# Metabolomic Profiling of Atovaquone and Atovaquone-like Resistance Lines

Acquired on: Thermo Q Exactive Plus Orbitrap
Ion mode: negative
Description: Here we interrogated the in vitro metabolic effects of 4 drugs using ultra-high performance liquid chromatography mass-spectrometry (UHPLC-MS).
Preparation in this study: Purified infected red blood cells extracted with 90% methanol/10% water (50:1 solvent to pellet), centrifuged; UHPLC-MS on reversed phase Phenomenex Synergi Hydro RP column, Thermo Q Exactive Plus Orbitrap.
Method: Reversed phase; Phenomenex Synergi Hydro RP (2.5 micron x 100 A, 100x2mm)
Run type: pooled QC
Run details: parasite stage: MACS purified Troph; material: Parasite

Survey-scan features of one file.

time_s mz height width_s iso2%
73 114.019 4.2e5 5 -
73 299.097 4.1e5 3 -
73 334.105 3.5e5 2 -
73 487.145 3.2e5 3 -
73 254.088 2.6e5 3 -
73 242.075 2.5e5 3 -
73 256.091 1.8e5 2 -
73 212.054 1.7e5 3 -
73 95.025 1.5e5 4 -
73 161.057 1.5e5 5 -
73 263.074 1.4e5 3 -
73 595.149 1.1e5 2 -
73 269.088 1.1e5 6 -
73 311.109 7.2e5 3 -
73 127.051 6.2e5 5 -
73 214.048 5.9e5 5 -
73 256.103 5.6e5 2 -
73 378.131 4.9e5 3 -
73 268.103 4.8e5 2 -
73 348.121 3.4e5 3 -
73 579.175 3.4e5 3 -
73 665.223 2.8e5 2 -
73 291.131 2.6e5 3 -
73 228.099 2.4e5 5 -
73 217.119 2.0e5 4 -
73 421.116 2.0e5 3 -
73 277.115 1.6e5 3 -
73 189.088 1.4e5 5 -
73 651.207 1.1e5 3 -
73 232.094 9.7e4 6 -
74 513.145 6.3e5 5 17
74 185.093 5.8e5 5 -
74 757.252 4.5e5 3 17
74 113.024 4.2e5 3 -
74 367.172 3.2e5 4 -
74 312.130 3.0e5 8 -
74 205.083 2.8e5 5 -
74 146.059 2.4e5 3 -
74 357.151 2.1e5 2 -
74 333.079 1.3e5 3 -
74 307.114 1.3e5 6 -
74 413.171 1.2e5 5 -
74 390.132 1.2e5 3 -
74 402.165 1.0e5 5 -
74 773.226 1.0e5 3 -
74 415.184 9.9e4 5 -
74 384.158 9.8e4 5 -
75 215.104 7.3e5 7 -
75 89.024 6.0e5 3 -
75 494.194 5.7e5 6 -
75 237.052 5.3e5 3 -
75 128.035 3.7e5 7 -
75 237.041 1.9e5 3 -
75 732.292 1.2e5 7 -
75 653.282 1.0e5 4 -
75 751.245 1.0e5 3 -
75 119.035 6.7e5 3 -
75 237.026 3.1e5 3 -
75 507.186 1.9e5 5 -
75 237.133 1.2e5 3 -
75 342.134 1.1e5 6 -
76 180.059 6.0e5 9 -
76 101.024 5.6e5 5 -
76 121.029 4.2e5 4 -
76 236.572 3.8e5 6 -
76 419.258 2.6e5 3 -
76 237.058 2.3e5 7 -
76 237.136 2.2e5 6 -
76 397.182 2.2e5 7 -
76 237.610 2.1e5 7 -
76 310.114 1.9e5 8 -
76 419.086 1.9e5 4 -
76 368.149 1.7e5 6 -
76 181.096 1.7e5 5 -
76 452.147 1.6e5 5 -
76 181.047 1.1e5 9 -
76 545.213 1.1e5 7 -
76 443.182 1.1e5 4 -
76 237.124 3.0e5 8 -
76 237.167 2.3e5 3 -
76 237.613 1.7e5 5 -
76 479.191 1.1e5 6 -
77 363.151 2.3e5 7 -
77 143.035 4.8e5 8 -
77 715.282 3.5e5 6 -
77 216.107 1.1e5 7 -
77 87.008 1.1e5 11 -
77 417.951 1.0e5 7 -
78 113.024 7.2e5 4 -
78 119.035 7.2e5 5 -
78 657.269 4.3e5 6 -
78 227.077 1.5e5 8 -
78 235.076 1.5e5 7 -
78 122.976 1.0e5 9 -
79 361.135 3.1e5 6 -
79 93.971 1.8e5 7 -
79 359.119 1.3e5 7 -
79 337.017 1.2e5 8 -
79 136.006 1.1e5 3 -
80 113.024 6.1e5 2 -
80 121.029 3.9e5 5 -
80 164.038 2.1e5 7 -
80 131.035 1.9e5 11 -
80 88.048 4.1e5 11 -
80 237.155 1.9e5 3 -
81 616.209 7.4e5 5 10
81 600.220 2.6e5 6 -
81 602.236 5.8e5 6 -
81 237.052 2.5e5 3 -
81 96.969 2.1e5 3 -
81 757.228 1.2e5 5 -
81 301.117 1.1e5 7 -
81 237.028 1.0e5 8 -
81 321.130 9.9e4 11 -
82 113.024 4.6e5 3 -
82 156.103 3.1e5 26 -
82 149.045 2.3e5 16 -
82 799.275 2.1e5 5 -
82 364.138 1.9e5 5 -
82 680.238 1.2e5 8 -
82 274.141 1.2e5 8 -
82 785.303 1.0e5 6 -
83 422.143 5.5e5 6 -
83 217.048 4.2e5 14 -
83 328.128 3.0e5 9 -
83 294.119 2.3e5 8 -
83 122.985 1.5e5 4 -
83 519.129 1.1e5 7 -
83 783.286 9.9e4 5 -
83 603.223 6.0e5 6 -
83 141.015 5.2e5 5 -
83 505.157 2.9e5 6 -
83 286.081 2.4e5 8 -
83 270.111 2.1e5 10 -
83 142.016 2.1e5 9 -
83 219.045 1.7e5 10 -
83 458.181 1.1e5 6 -
83 503.141 1.1e5 6 -
84 297.122 6.4e5 7 -
84 156.991 2.6e5 3 -
84 450.168 1.3e5 7 -
84 387.144 4.8e5 5 -
84 744.242 2.3e5 6 -
84 353.088 1.6e5 9 -
84 786.289 1.3e5 5 -
84 141.009 1.1e5 9 -
85 506.143 4.3e5 7 -
85 228.064 3.9e5 10 -
85 170.022 3.4e5 12 -
85 196.059 1.6e5 10 -
85 702.195 1.3e5 7 -
85 400.176 1.0e5 5 -
85 88.048 4.2e5 5 -
85 464.096 4.1e5 8 -
85 689.209 1.2e5 6 -
85 647.163 1.1e5 6 -
85 370.140 9.6e4 7 -
86 296.135 6.0e5 8 -
86 371.136 4.1e5 7 -
86 244.129 2.6e5 6 -
86 203.104 1.9e5 6 -
86 608.212 1.7e5 8 -
86 583.158 1.3e5 11 -
86 399.198 9.9e4 5 -
86 285.119 9.8e4 6 -
86 234.098 9.7e4 131 -
87 118.051 7.4e5 5 -
87 131.046 5.7e5 11 -
87 400.092 3.9e5 14 -
87 146.065 1.9e5 8 -
87 243.076 1.2e5 9 -
87 280.035 1.0e5 16 -
87 281.105 3.9e5 4 -
87 191.073 3.1e5 6 -
87 154.027 2.0e5 11 -
87 303.013 1.9e5 9 -
87 502.160 1.9e5 12 -
87 507.148 1.4e5 9 -
88 250.129 3.2e5 4 -
88 405.081 2.8e5 7 -
88 254.124 1.2e5 5 -
88 353.126 1.1e5 4 -
88 278.124 2.4e5 6 -
88 154.062 2.3e5 6 -
88 276.085 1.6e5 6 -
89 324.082 7.4e5 9 -
89 237.989 1.5e5 9 -
89 369.188 1.2e5 4 -
89 281.135 1.1e5 5 -
89 263.094 9.9e4 5 -
90 304.018 1.5e5 7 -
90 282.119 1.0e5 8 -
91 309.130 1.3e5 8 -
91 351.177 1.2e5 5 -
91 406.086 1.0e5 6 -
91 209.066 4.4e5 7 -
91 304.080 3.0e5 8 -
91 316.151 1.7e5 5 -
91 406.148 1.0e5 6 -
92 199.038 1.4e5 6 -
92 251.113 1.0e5 5 -
93 283.104 2.3e5 5 -
94 376.152 5.3e5 6 -
94 279.073 4.7e5 6 -
94 381.141 2.2e5 6 -
94 229.083 1.8e5 7 -
94 526.172 1.4e5 6 -
94 276.109 1.4e5 6 -
94 212.059 3.2e5 7 -
94 214.049 3.2e5 7 7
94 271.106 1.6e5 4 -
94 598.249 1.1e5 8 -
94 208.119 1.0e5 6 -
95 337.136 1.6e5 5 -
95 279.156 1.2e5 6 -
96 402.199 2.3e5 7 -
96 274.061 1.5e5 7 -
96 554.244 1.1e5 5 -
96 193.072 2.2e5 7 -
96 184.059 1.1e5 8 -
97 282.156 3.4e5 5 -
97 497.186 2.2e5 9 -
98 271.022 5.1e5 11 -
98 393.071 2.2e5 10 -
98 333.049 1.1e5 11 -
98 301.152 9.6e4 5 -
99 267.132 4.6e5 5 -
99 292.140 1.5e5 4 -
99 310.151 3.7e5 10 -
100 311.138 5.9e5 6 -
100 388.152 2.3e5 6 -
100 291.073 1.7e5 6 -
100 393.141 1.2e5 7 -
100 279.132 4.8e5 5 -
100 224.059 2.6e5 6 -
100 308.135 1.8e5 5 -
100 361.136 1.1e5 5 -
100 160.061 1.1e5 5 -
100 220.119 9.6e4 6 -
101 226.049 2.7e5 7 -
101 286.061 1.7e5 8 -
101 196.059 1.0e5 8 -
102 292.078 3.3e5 8 -
102 294.156 2.7e5 7 -
104 211.082 1.3e5 7 -
105 415.052 9.9e4 11 -
105 213.124 3.9e5 9 -
105 401.097 1.4e5 15 -
105 150.056 9.6e4 15 -
106 222.098 1.5e5 74 -
107 255.096 1.5e5 7 -
107 238.994 1.3e5 30 -
108 143.021 1.4e5 54 -
111 162.077 5.3e5 130 -
111 305.023 3.9e5 37 -
111 169.048 3.5e5 18 -
111 247.049 3.1e5 24 -
111 320.997 1.3e5 25 -
111 387.026 1.0e5 13 -
112 177.077 1.3e5 6 -
114 312.050 4.1e5 7 5
114 244.031 2.4e5 6 -
114 330.123 2.0e5 6 -
114 331.110 1.9e5 6 -
114 192.088 1.9e5 131 -
114 216.031 1.6e5 7 -
114 408.124 1.4e5 7 -
114 394.053 1.2e5 7 -
115 319.077 5.5e5 5 8
115 306.033 2.8e5 7 5
115 246.020 2.5e5 7 6
121 96.970 5.8e5 36 -
122 299.006 4.9e5 38 -
122 169.048 3.3e5 9 -
123 178.973 2.1e5 39 -
123 127.001 3.1e5 39 -
125 169.048 3.2e5 5 -
128 96.970 5.1e5 4 -
128 132.012 3.8e5 4 -
128 341.183 3.3e5 14 -
128 214.016 2.2e5 4 -
128 299.122 1.0e5 10 -
131 169.048 3.0e5 3 -
132 166.051 1.5e5 17 -
133 196.074 4.2e5 5 -
133 202.987 1.0e5 27 -
133 335.090 1.6e5 5 -
135 96.970 5.4e5 6 -
136 218.006 1.8e5 39 -
136 381.009 1.2e5 37 -
138 156.103 3.4e5 339 -
138 169.048 2.9e5 9 -
138 181.010 1.6e5 41 -
139 234.976 2.4e5 40 -
139 201.025 1.2e5 42 -
139 203.972 1.1e5 37 -
139 269.081 9.6e4 15 -
140 388.121 4.1e5 27 -
141 294.093 3.7e5 16 -
142 96.970 5.8e5 8 -
142 409.099 5.8e5 27 4
142 103.040 2.3e5 61 -
142 130.071 1.1e5 3 -
142 135.045 9.6e4 88 -
143 131.084 1.9e5 4 -
143 312.166 2.8e5 7 -
143 313.153 2.2e5 7 -
143 310.151 1.6e5 7 -
143 308.125 1.5e5 11 -
143 505.209 1.4e5 5 -
143 293.172 1.0e5 7 -
144 261.182 4.6e5 5 -
144 436.240 3.4e5 5 -
144 228.064 3.1e5 20 -
144 365.167 3.0e5 8 -
144 299.138 2.5e5 5 7
144 430.223 2.0e5 5 -
144 576.282 2.0e5 4 -
144 374.115 1.7e5 7 -
144 363.062 1.3e5 8 -
144 390.168 1.2e5 8 -
144 293.088 1.0e5 8 -
144 359.150 3.0e5 7 -
144 222.134 2.6e5 7 -
144 303.041 2.2e5 8 -
144 434.135 1.9e5 7 -
144 270.005 1.9e5 9 -
144 251.161 1.0e5 7 -
146 130.071 1.3e5 4 -
147 96.970 6.1e5 3 -
147 103.040 2.2e5 70 -
147 522.218 9.6e4 7 -
147 500.236 4.0e5 7 -
150 299.006 2.7e5 6 -
152 198.075 2.7e5 17 -
152 370.079 1.3e5 16 -
153 288.076 6.7e5 22 -
153 365.167 3.6e5 7 -
153 250.046 2.7e5 6 -
153 188.046 1.9e5 7 -
154 359.150 3.1e5 6 -
154 373.209 1.5e5 5 -
154 293.172 1.1e5 8 -
155 436.240 3.6e5 5 -
155 222.134 2.4e5 4 -
155 430.223 2.2e5 5 -
155 434.135 1.5e5 6 -
155 505.209 1.1e5 6 -
155 231.135 3.1e5 5 -
155 131.084 2.5e5 9 -
155 299.138 2.4e5 5 -
155 576.282 1.8e5 5 -
155 281.137 1.0e5 6 -
156 150.042 7.6e5 8 -
156 192.105 1.3e5 5 -
156 374.114 1.1e5 6 -
156 251.161 1.1e5 8 -
156 312.166 2.7e5 8 -
157 222.134 2.9e5 5 -
157 480.202 1.3e5 6 -
157 130.102 2.7e5 6 -
157 310.151 1.4e5 8 -
157 349.117 1.3e5 7 -
157 331.116 1.0e5 5 -
158 486.219 2.2e5 6 -
158 536.198 1.5e5 5 -
159 399.096 1.8e5 6 -
159 586.178 1.0e5 5 -
159 278.043 2.4e5 9 -
159 300.025 1.4e5 9 -
159 163.040 1.4e5 8 -
159 409.129 1.3e5 7 -
159 181.064 1.2e5 8 -
159 272.114 9.9e4 8 -
160 415.146 1.2e5 8 -
162 191.073 1.6e5 21 -
162 100.934 1.2e5 97 -
162 319.984 1.2e5 8 -
162 118.927 1.1e5 148 -
162 238.025 9.8e4 10 -
162 338.056 2.5e5 7 -
163 344.073 1.7e5 7 -
163 487.252 1.7e5 7 -
164 333.049 2.1e5 8 -
165 117.929 4.5e5 110 -
166 115.921 2.4e5 101 -
166 114.934 1.9e5 114 -
167 316.105 1.7e5 6 -
167 338.087 1.5e5 6 -
167 288.108 1.4e5 7 -
167 396.189 1.1e5 6 -
169 92.025 2.9e5 7 -
169 136.028 2.7e5 7 -
169 233.008 1.6e5 8 -
169 254.990 1.1e5 8 -
170 293.020 3.6e5 9 -
170 299.037 3.3e5 9 -
170 375.055 1.9e5 6 -
170 415.123 1.6e5 27 -
170 271.070 1.5e5 5 -
